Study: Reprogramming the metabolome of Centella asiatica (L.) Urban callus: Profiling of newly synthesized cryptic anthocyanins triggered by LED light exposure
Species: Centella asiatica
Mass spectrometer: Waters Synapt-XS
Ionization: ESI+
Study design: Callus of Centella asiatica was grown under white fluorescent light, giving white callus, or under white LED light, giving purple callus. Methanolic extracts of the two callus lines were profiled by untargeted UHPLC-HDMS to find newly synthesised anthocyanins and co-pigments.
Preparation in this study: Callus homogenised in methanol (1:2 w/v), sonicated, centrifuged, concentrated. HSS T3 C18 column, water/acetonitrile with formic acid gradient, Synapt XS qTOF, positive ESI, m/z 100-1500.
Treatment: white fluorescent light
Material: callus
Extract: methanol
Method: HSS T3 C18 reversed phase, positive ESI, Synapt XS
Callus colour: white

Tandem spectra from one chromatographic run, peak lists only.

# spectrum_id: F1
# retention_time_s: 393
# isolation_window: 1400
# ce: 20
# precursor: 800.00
Peak m/z	abundance
339.162	0.301
339.152	0.220
249.080	0.942
231.068	0.931
145.061	0.607
127.047	0.774
105.031	0.549
105.025	0.884
101.071	1.000

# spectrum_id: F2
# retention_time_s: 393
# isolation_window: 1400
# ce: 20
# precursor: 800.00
Peak m/z	abundance
339.177	0.154
339.162	0.281
339.145	0.237
339.130	0.158
249.084	0.648
231.070	0.557
145.060	0.854
127.049	1.000
105.028	0.510
101.070	0.996

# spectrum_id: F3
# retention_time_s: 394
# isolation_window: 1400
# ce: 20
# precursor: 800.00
Peak m/z	abundance
361.162	0.249
361.147	0.249
339.162	0.140
339.140	0.257
249.095	0.427
249.082	0.468
231.077	0.385
231.064	0.698
199.111	0.430
145.061	0.441
127.052	1.000
127.037	0.453
105.029	0.611
101.071	0.902

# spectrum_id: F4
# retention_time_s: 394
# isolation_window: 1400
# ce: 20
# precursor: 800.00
Peak m/z	abundance
339.158	0.313
339.141	0.231
339.129	0.278
249.083	0.598
231.071	1.000
145.062	0.787
145.053	0.349
127.049	0.958
105.028	0.427
101.069	0.666

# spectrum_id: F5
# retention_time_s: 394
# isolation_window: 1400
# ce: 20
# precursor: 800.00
Peak m/z	abundance
339.173	0.234
339.153	0.552
339.133	0.130
249.086	0.603
231.071	0.615
199.112	0.372
145.067	0.260
145.058	0.854
127.058	0.515
127.044	0.741
105.029	1.000
101.070	0.749

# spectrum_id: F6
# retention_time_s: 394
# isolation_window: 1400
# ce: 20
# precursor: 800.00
Peak m/z	abundance
361.168	0.124
361.144	0.231
361.136	0.153
339.151	0.280
249.083	0.489
231.069	0.821
145.061	0.404
127.047	1.000
105.027	0.567
101.068	0.840

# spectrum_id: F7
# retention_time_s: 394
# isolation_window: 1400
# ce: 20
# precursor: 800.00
Peak m/z	abundance
339.149	0.331
321.148	0.275
303.141	0.269
249.105	0.252
249.094	0.351
249.082	0.479
231.072	0.581
231.057	0.325
199.118	0.384
199.101	0.403
145.060	0.626
127.049	1.000
105.029	0.666
101.068	0.987

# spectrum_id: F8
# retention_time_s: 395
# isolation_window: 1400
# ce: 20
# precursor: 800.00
Peak m/z	abundance
339.152	0.235
321.141	0.151
249.093	0.186
249.077	0.383
231.068	0.533
199.116	0.362
199.109	0.222
145.064	0.449
145.058	0.411
127.058	0.403
127.047	1.000
127.036	0.138
105.029	0.722
101.069	0.860

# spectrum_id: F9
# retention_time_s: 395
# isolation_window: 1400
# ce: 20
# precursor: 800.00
Peak m/z	abundance
339.181	0.088
339.152	0.369
339.132	0.264
321.163	0.083
321.152	0.111
321.137	0.163
249.083	0.452
231.068	0.847
199.118	0.402
199.104	0.148
145.062	0.352
127.050	1.000
105.027	0.588
101.069	0.792

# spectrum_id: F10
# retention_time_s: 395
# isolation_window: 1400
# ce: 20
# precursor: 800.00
Peak m/z	abundance
361.156	0.180
361.137	0.151
339.166	0.393
339.145	0.245
339.112	0.073
303.160	0.034
303.143	0.174
303.130	0.195
249.083	0.414
231.068	0.484
145.060	0.799
127.049	0.888
105.028	0.542
101.069	1.000

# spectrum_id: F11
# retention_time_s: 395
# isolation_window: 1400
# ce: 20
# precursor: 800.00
Peak m/z	abundance
361.137	0.148
361.128	0.178
339.162	0.191
339.148	0.199
321.144	0.135
303.136	0.120
249.082	0.463
231.069	0.606
199.110	0.158
199.103	0.195
145.063	0.454
127.049	1.000
105.028	0.360
101.069	0.841

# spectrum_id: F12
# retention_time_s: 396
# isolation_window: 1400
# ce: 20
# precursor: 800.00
Peak m/z	abundance
361.141	0.176
339.168	0.365
339.148	0.184
303.139	0.253
249.092	0.415
249.083	0.539
231.067	0.887
199.118	0.327
199.109	0.324
181.100	0.426
145.060	0.637
127.050	1.000
105.028	0.733
101.069	0.854

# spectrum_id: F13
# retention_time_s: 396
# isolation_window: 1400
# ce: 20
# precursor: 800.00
Peak m/z	abundance
361.152	0.133
361.139	0.165
339.159	0.192
339.144	0.318
303.151	0.101
303.132	0.126
249.078	0.414
231.070	0.498
199.112	0.374
181.095	0.269
145.062	0.744
127.048	1.000
105.027	0.781
101.069	0.946

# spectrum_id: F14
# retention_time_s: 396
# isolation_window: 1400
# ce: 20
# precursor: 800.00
Peak m/z	abundance
339.180	0.187
339.156	0.351
339.138	0.306
321.163	0.128
321.145	0.198
303.140	0.145
249.080	0.668
231.077	0.485
231.068	0.811
199.110	0.334
145.062	0.482
127.049	1.000
105.025	0.590
101.070	0.889

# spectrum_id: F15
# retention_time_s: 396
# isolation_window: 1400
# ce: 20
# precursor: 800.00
Peak m/z	abundance
361.135	0.266
339.167	0.249
339.155	0.244
339.144	0.217
303.147	0.182
249.079	0.628
231.069	0.825
199.112	0.276
181.097	0.266
145.062	0.586
127.051	1.000
127.039	0.350
105.028	0.700
101.070	0.594

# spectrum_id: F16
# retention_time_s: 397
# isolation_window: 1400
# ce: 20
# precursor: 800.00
Peak m/z	abundance
339.181	0.065
339.167	0.131
339.153	0.269
339.144	0.151
303.145	0.172
303.122	0.041
249.080	0.319
231.071	0.561
199.114	0.241
145.062	0.409
127.051	1.000
105.027	0.405
101.069	0.561

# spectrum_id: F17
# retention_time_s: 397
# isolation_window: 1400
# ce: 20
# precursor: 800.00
Peak m/z	abundance
361.162	0.095
361.132	0.236
339.162	0.269
339.149	0.326
303.140	0.177
249.080	0.378
231.068	0.652
199.117	0.226
145.059	0.750
145.048	0.111
127.051	1.000
127.043	0.666
105.028	0.641
101.070	0.601

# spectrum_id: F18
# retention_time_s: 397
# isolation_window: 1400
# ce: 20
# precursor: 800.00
Peak m/z	abundance
361.139	0.231
339.156	0.354
321.143	0.242
249.088	0.527
249.077	0.441
231.086	0.268
231.065	0.631
199.118	0.308
199.110	0.173
145.072	0.225
145.061	0.597
127.049	1.000
105.027	0.605
101.069	0.761

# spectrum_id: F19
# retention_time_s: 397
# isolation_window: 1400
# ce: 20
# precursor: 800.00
Peak m/z	abundance
321.163	0.116
321.152	0.235
321.141	0.156
303.142	0.246
303.132	0.239
249.077	0.674
231.088	0.239
231.076	0.873
231.061	0.659
145.062	0.641
127.048	1.000
105.030	0.880
105.022	0.503
101.068	0.982

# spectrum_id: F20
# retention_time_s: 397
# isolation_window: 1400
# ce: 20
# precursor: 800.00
Peak m/z	abundance
339.166	0.205
339.145	0.191
339.130	0.112
249.095	0.323
249.081	0.403
231.077	0.462
231.069	0.822
199.116	0.386
145.063	0.555
127.047	1.000
105.028	0.673
101.069	0.528

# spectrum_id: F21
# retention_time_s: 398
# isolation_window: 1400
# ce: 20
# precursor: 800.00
Peak m/z	abundance
339.174	0.065
339.152	0.391
339.134	0.190
321.152	0.353
249.080	0.641
231.071	0.538
145.064	0.875
127.054	0.799
127.047	1.000
105.028	0.984
101.070	0.995

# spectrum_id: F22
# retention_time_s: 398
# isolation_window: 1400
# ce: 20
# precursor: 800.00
Peak m/z	abundance
249.087	0.781
249.075	0.534
127.054	1.000
127.047	0.629
127.039	0.607
101.069	0.742

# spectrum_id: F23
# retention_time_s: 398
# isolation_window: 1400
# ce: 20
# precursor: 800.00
Peak m/z	abundance
249.089	0.993
249.080	0.528
127.051	1.000

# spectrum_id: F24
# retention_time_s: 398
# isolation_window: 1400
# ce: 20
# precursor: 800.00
Peak m/z	abundance
361.149	0.472
145.060	1.000

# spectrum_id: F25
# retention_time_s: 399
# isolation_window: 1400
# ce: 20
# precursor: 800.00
Peak m/z	abundance
231.073	1.000

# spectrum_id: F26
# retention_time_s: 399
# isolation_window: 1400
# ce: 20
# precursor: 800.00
Peak m/z	abundance
261.150	1.000

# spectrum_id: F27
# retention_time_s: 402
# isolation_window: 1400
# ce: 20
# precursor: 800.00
Peak m/z	abundance
408.172	1.000
408.157	0.980

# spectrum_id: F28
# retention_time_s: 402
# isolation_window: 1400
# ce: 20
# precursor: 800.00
Peak m/z	abundance
408.183	0.406
408.158	0.558
408.146	0.348
118.098	1.000

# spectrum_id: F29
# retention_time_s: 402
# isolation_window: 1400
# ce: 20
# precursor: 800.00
Peak m/z	abundance
408.173	0.556
118.098	1.000

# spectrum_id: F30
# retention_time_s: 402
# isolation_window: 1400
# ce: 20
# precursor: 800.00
Peak m/z	abundance
408.206	0.104
408.181	0.911
408.166	1.000
408.135	0.418
